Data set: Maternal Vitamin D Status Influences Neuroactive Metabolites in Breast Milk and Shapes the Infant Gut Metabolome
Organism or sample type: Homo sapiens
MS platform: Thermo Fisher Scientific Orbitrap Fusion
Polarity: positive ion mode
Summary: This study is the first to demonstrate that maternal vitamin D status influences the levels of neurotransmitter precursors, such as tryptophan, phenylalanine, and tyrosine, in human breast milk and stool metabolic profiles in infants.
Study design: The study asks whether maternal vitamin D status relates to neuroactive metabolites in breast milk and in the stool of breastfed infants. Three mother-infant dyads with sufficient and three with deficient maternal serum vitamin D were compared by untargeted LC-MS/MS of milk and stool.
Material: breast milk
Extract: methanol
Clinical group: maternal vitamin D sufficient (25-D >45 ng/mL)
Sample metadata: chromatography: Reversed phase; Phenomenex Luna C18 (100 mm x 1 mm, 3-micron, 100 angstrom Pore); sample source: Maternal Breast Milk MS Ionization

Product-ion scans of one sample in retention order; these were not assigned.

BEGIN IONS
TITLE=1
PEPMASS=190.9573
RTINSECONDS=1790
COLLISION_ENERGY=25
106.905 3
108.904 100
126.914 3
148.036 2
149.023 2
149.931 61
167.941 10
190.957 10
END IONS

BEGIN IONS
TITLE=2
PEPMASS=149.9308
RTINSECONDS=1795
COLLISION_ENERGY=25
69.678 100
96.576 89
105.651 75
142.199 72
END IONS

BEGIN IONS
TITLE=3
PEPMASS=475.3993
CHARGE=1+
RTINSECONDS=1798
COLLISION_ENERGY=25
153.003 5
155.019 13
171.014 100
172.014 6
178.035 7
194.030 26
202.078 6
223.118 6
239.113 31
240.115 3
262.129 8
322.219 2
391.306 10
407.298 2
475.399 25
END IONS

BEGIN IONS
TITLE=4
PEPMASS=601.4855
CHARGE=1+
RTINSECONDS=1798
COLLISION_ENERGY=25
197.012 6
198.991 4
202.078 2
210.991 2
213.007 11
214.986 13
229.001 32
230.001 3
230.980 2
232.996 2
247.012 4
267.090 5
281.106 6
283.085 3
297.100 3
299.080 2
435.277 2
601.485 100
END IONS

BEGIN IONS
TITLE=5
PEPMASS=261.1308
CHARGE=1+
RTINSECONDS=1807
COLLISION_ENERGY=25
89.069 3
150.937 4
202.078 10
261.131 100
END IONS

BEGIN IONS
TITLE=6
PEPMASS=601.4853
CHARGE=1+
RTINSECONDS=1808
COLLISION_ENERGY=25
197.012 5
198.991 3
213.007 9
214.986 8
229.002 27
230.002 3
232.996 6
236.022 3
238.002 3
247.012 9
248.991 2
252.017 8
267.090 5
281.106 6
283.085 4
297.100 3
299.080 3
601.486 100
END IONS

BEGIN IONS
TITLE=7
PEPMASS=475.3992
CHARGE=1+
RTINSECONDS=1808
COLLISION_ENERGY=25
153.003 10
155.019 6
171.014 41
172.014 6
173.011 4
186.811 2
202.078 7
221.102 4
223.118 3
239.113 8
391.306 5
392.308 3
434.301 5
435.298 4
457.390 15
458.392 16
459.390 4
475.400 100
END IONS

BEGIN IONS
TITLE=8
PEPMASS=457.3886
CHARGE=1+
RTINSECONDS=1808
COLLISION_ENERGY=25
88.076 81
150.933 37
150.943 34
171.014 45
191.082 30
202.078 100
350.348 26
395.879 31
405.865 27
END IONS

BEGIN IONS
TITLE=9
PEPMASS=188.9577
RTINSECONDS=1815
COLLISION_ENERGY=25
62.076 2
106.904 100
114.013 2
147.931 46
165.942 12
188.958 7
END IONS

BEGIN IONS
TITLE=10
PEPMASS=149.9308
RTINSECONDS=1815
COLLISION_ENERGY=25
51.238 99
65.683 90
68.078 97
101.369 86
107.682 100
131.338 95
135.690 91
END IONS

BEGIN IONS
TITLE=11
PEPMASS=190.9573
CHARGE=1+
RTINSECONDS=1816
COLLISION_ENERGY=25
59.049 2
106.904 2
108.904 100
149.931 41
167.055 3
167.941 9
190.957 8
END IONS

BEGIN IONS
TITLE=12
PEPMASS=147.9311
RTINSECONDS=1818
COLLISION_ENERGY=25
64.927 22
105.954 12
123.964 100
124.967 5
139.898 3
END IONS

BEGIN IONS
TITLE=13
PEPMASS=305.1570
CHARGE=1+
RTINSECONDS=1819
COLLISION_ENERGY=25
99.981 5
150.931 4
150.940 7
150.950 5
150.960 4
202.078 13
221.022 4
305.157 100
END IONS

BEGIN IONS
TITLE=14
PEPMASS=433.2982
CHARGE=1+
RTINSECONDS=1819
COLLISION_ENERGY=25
65.922 2
127.916 2
167.965 2
197.012 3
202.078 8
213.007 6
229.002 12
252.016 3
299.122 2
393.297 100
433.298 47
END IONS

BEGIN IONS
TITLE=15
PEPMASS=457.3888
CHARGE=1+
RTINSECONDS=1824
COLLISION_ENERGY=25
71.042 22
77.019 25
81.987 28
88.076 50
95.873 27
101.112 27
202.078 100
338.111 28
346.741 29
END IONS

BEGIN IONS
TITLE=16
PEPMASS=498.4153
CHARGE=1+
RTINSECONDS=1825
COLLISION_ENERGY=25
153.003 11
155.019 8
171.014 43
172.014 3
194.030 3
221.102 9
223.118 6
239.113 19
391.306 14
392.308 3
407.300 3
457.389 14
458.391 4
475.399 100
476.401 32
END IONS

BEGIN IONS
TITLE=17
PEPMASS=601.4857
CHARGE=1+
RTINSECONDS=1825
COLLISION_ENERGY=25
197.011 21
198.991 8
202.078 11
213.007 32
214.986 19
229.002 100
230.002 7
232.996 19
236.023 13
247.012 42
248.991 9
252.018 33
267.090 33
281.106 55
283.085 30
297.100 35
299.080 17
435.277 8
END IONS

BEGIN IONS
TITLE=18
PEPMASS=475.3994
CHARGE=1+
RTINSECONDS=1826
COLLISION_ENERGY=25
137.008 2
153.003 12
155.019 8
171.014 42
172.013 2
202.078 4
221.103 6
223.118 4
239.113 15
240.114 2
391.306 8
407.299 3
433.299 5
434.300 8
435.301 2
457.390 13
458.391 4
475.400 100
END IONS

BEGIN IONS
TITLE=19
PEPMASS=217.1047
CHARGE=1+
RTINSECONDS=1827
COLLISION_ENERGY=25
86.926 5
123.982 5
201.083 5
202.078 14
211.259 5
217.105 100
END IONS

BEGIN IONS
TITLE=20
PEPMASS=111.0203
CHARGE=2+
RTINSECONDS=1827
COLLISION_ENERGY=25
58.256 5
69.045 100
70.048 8
75.755 5
81.523 5
88.004 29
91.279 5
97.009 5
99.512 16
115.964 5
128.949 5
150.936 9
150.943 5
170.205 5
171.240 5
202.078 16
208.783 5
213.080 4
END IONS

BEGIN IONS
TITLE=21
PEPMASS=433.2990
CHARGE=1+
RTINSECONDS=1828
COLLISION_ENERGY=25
190.992 3
197.012 7
198.991 4
202.078 10
213.007 10
214.986 8
229.001 36
232.996 6
238.001 3
247.012 14
252.017 14
267.090 7
270.028 4
281.105 8
283.085 4
297.100 3
393.297 100
433.298 36
END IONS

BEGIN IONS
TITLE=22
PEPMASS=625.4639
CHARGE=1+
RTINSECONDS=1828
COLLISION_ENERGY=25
83.065 1
130.048 1
136.949 1
202.078 3
203.838 1
457.764 1
597.310 1
619.844 1
625.464 100
END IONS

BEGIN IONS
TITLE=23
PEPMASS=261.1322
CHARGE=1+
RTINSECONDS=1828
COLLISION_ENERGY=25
95.918 3
105.920 3
142.845 4
168.983 4
171.014 5
202.078 12
220.878 3
253.735 4
261.131 100
END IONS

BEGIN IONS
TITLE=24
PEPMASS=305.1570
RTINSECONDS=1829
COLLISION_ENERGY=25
150.934 5
170.937 3
200.877 2
202.078 10
213.806 3
238.299 3
265.088 2
305.157 100
END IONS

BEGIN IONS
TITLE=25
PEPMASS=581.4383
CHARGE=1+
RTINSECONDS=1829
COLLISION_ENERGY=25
95.109 2
116.877 1
124.837 1
195.904 1
202.078 5
381.922 1
517.213 1
581.438 100
END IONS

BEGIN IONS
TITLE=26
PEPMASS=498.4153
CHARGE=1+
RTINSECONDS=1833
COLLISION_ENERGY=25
155.019 18
171.014 100
172.014 15
173.011 7
178.035 6
194.030 24
195.030 4
223.118 5
239.113 24
240.114 6
262.129 6
391.306 9
392.308 6
458.393 5
475.399 99
476.402 98
477.401 26
498.416 5
END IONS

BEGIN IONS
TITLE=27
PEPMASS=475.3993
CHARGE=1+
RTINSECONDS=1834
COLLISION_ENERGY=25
153.004 3
155.019 14
171.014 100
172.013 5
178.035 6
194.030 24
195.029 3
202.078 7
223.118 4
239.113 26
262.128 4
391.306 8
407.300 4
433.299 5
434.300 9
435.300 3
457.388 3
475.400 72
END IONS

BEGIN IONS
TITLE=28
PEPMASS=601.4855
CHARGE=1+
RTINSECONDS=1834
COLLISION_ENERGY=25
197.012 19
198.991 10
202.078 8
210.991 5
213.007 31
214.986 35
229.001 90
230.001 9
230.980 6
232.997 6
247.012 5
267.090 10
281.105 14
283.085 11
297.101 9
299.080 8
435.278 4
601.486 100
END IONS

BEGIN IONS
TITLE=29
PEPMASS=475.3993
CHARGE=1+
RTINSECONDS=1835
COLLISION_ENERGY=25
150.934 7
153.003 22
155.019 9
171.014 91
172.014 15
173.011 6
194.030 5
202.078 12
221.102 10
222.102 8
239.113 27
240.114 7
391.306 17
392.307 9
435.297 7
457.388 11
458.392 17
475.400 100
END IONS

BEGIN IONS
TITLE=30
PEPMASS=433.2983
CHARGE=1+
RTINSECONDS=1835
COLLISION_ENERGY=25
197.012 9
202.078 9
213.006 9
214.986 5
229.001 23
230.001 5
232.996 6
236.022 3
247.012 11
252.018 8
267.090 8
281.105 10
283.085 6
297.101 5
299.081 5
387.957 3
393.297 100
433.298 52
END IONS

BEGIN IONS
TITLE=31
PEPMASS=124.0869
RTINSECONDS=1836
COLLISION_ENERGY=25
83.060 4
124.087 100
END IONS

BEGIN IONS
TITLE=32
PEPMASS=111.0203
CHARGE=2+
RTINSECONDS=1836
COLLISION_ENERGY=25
61.597 7
64.993 6
69.045 100
69.277 6
70.048 5
76.956 7
81.191 6
88.004 18
99.512 9
133.975 6
150.908 6
150.923 7
150.932 11
150.940 9
150.955 7
202.078 20
END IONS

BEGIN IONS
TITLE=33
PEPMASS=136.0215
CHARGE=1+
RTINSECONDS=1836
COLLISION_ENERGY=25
109.011 3
136.021 100
END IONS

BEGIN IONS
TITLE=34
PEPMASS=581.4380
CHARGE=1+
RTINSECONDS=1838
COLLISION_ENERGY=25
154.918 29
202.078 100
229.128 26
294.868 29
303.070 28
323.159 25
481.838 30
527.151 27
END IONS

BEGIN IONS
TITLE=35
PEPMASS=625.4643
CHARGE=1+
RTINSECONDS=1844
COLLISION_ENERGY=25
185.798 1
202.078 5
228.170 2
232.200 1
329.990 1
391.187 2
432.160 2
513.351 2
625.464 100
END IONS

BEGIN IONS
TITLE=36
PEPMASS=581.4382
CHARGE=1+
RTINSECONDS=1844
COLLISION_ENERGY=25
150.934 2
202.078 5
232.893 2
302.921 2
581.438 100
END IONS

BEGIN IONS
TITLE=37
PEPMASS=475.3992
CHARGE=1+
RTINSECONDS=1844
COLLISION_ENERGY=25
153.003 4
155.019 18
171.014 100
172.014 7
178.035 6
194.030 27
202.078 4
223.118 4
229.001 5
239.113 21
240.114 2
262.129 7
391.306 9
433.298 7
434.301 8
435.296 3
457.386 3
475.399 75
END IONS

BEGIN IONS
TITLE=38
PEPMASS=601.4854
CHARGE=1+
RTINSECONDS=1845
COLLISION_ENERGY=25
150.935 2
197.011 4
198.991 3
202.078 5
210.991 2
213.007 9
214.986 6
229.001 27
230.002 3
247.012 4
267.090 5
281.105 8
282.107 2
283.085 5
297.101 4
299.079 2
380.156 2
601.486 100
END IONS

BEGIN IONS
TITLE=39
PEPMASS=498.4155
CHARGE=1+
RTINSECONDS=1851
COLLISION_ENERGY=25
153.003 4
155.019 15
171.014 100
172.014 6
178.035 5
194.030 24
223.118 7
239.113 37
240.114 4
246.134 3
262.129 10
391.306 14
392.308 3
407.301 5
414.321 3
475.399 18
476.402 6
END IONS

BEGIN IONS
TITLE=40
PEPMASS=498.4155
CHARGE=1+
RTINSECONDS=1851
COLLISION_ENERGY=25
153.003 20
155.019 12
171.014 68
172.014 10
173.011 5
194.030 3
221.102 11
223.118 6
239.113 20
240.114 6
391.306 11
392.308 7
457.389 13
458.391 14
459.389 5
475.399 97
476.401 100
477.400 27
END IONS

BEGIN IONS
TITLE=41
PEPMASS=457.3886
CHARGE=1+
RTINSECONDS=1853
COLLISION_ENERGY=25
75.097 30
150.931 33
150.939 41
177.150 33
202.078 100
273.876 33
346.695 31
353.155 31
382.262 29
END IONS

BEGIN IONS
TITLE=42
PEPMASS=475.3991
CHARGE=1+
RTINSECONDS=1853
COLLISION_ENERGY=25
155.019 9
171.014 74
172.013 4
194.030 17
202.078 7
223.118 4
229.002 4
239.113 26
240.114 5
262.128 7
391.306 12
392.309 3
407.301 6
414.321 4
433.299 7
434.301 10
435.301 3
475.400 100
END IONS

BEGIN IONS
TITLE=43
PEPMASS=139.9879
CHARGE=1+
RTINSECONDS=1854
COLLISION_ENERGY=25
59.903 46
99.137 51
116.972 100
END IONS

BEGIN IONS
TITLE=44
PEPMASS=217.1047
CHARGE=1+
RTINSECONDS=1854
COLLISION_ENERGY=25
64.887 9
99.031 8
133.898 9
150.931 8
150.941 12
202.078 27
217.105 100
END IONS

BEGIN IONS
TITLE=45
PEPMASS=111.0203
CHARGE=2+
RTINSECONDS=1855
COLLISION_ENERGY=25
53.150 6
65.948 5
69.045 100
70.048 7
91.539 6
97.010 19
108.518 13
111.020 10
129.470 5
134.115 6
160.763 6
165.052 6
173.545 11
202.078 20
END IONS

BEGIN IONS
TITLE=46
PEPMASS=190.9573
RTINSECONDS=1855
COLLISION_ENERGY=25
92.882 2
108.904 100
149.931 63
150.936 5
167.941 11
190.957 3
END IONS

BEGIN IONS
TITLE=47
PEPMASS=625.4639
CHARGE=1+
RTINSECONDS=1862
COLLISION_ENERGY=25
156.922 25
171.910 27
202.078 100
239.915 27
286.181 25
324.049 27
509.707 28
542.906 31
END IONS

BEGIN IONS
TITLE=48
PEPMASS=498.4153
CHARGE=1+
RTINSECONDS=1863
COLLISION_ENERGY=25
155.019 5
171.014 31
194.030 8
223.118 3
239.113 14
262.129 4
391.306 7
407.301 2
457.390 3
475.399 100
476.402 32
498.415 5
END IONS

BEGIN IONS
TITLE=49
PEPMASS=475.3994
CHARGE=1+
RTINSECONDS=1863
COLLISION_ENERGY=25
155.019 10
171.014 74
172.014 11
173.011 4
194.030 19
202.078 11
239.113 30
240.115 10
241.110 5
262.128 4
263.132 5
391.306 11
392.307 8
408.301 5
434.300 12
435.297 21
458.387 5
475.399 100
END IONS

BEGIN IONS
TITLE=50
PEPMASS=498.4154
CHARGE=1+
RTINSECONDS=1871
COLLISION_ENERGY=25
155.019 4
171.014 28
194.030 7
223.118 2
239.113 14
262.129 3
391.306 7
407.301 2
457.389 3
475.399 100
476.402 33
498.415 5
END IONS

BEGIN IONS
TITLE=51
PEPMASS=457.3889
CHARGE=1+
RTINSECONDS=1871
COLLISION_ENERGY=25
83.851 22
127.699 23
150.685 20
157.231 23
173.543 100
173.551 40
195.443 20
202.078 77
224.868 29
230.371 22
353.131 21
452.621 25
END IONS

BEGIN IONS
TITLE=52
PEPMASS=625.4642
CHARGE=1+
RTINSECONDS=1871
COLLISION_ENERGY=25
78.951 1
120.899 1
150.933 1
202.078 2
226.204 1
278.320 1
625.464 100
END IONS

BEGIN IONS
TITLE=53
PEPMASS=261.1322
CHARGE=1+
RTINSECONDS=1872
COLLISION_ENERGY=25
66.961 3
74.957 3
81.984 3
158.959 3
202.078 9
222.996 3
261.131 100
END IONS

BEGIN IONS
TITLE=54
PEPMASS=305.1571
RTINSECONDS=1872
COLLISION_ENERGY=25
86.871 3
103.050 4
110.066 3
150.936 8
202.078 11
220.841 3
305.157 100
END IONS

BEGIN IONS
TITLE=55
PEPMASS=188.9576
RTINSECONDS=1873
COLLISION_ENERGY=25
83.982 3
88.095 3
106.904 100
117.054 3
117.887 4
147.931 44
165.941 7
188.958 9
END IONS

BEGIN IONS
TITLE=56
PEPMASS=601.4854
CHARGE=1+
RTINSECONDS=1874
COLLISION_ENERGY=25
84.059 14
150.904 14
150.922 14
150.929 25
150.939 24
152.055 15
202.078 58
213.006 20
227.201 100
229.001 42
230.002 39
230.999 18
305.148 14
314.976 18
447.939 17
466.946 16
END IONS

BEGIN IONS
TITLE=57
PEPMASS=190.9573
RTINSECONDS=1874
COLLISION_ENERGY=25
59.074 2
80.946 2
106.904 3
108.904 100
128.828 3
149.023 4
149.931 44
151.197 2
167.941 11
173.950 2
190.957 8
END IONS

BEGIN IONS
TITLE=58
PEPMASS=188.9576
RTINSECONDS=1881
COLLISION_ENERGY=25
106.905 100
134.932 3
147.931 52
150.930 3
150.937 4
165.942 7
188.958 4
END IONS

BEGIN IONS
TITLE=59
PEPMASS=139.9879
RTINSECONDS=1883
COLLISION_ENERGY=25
55.085 56
104.046 61
116.972 100
139.987 58
END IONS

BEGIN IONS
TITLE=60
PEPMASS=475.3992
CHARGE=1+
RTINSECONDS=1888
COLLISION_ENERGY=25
153.003 22
155.019 15
171.014 95
194.030 4
202.078 7
221.102 20
223.118 12
239.113 43
389.289 5
391.306 29
392.309 6
407.300 6
414.322 4
433.298 11
434.301 12
457.389 15
458.391 7
475.400 100
END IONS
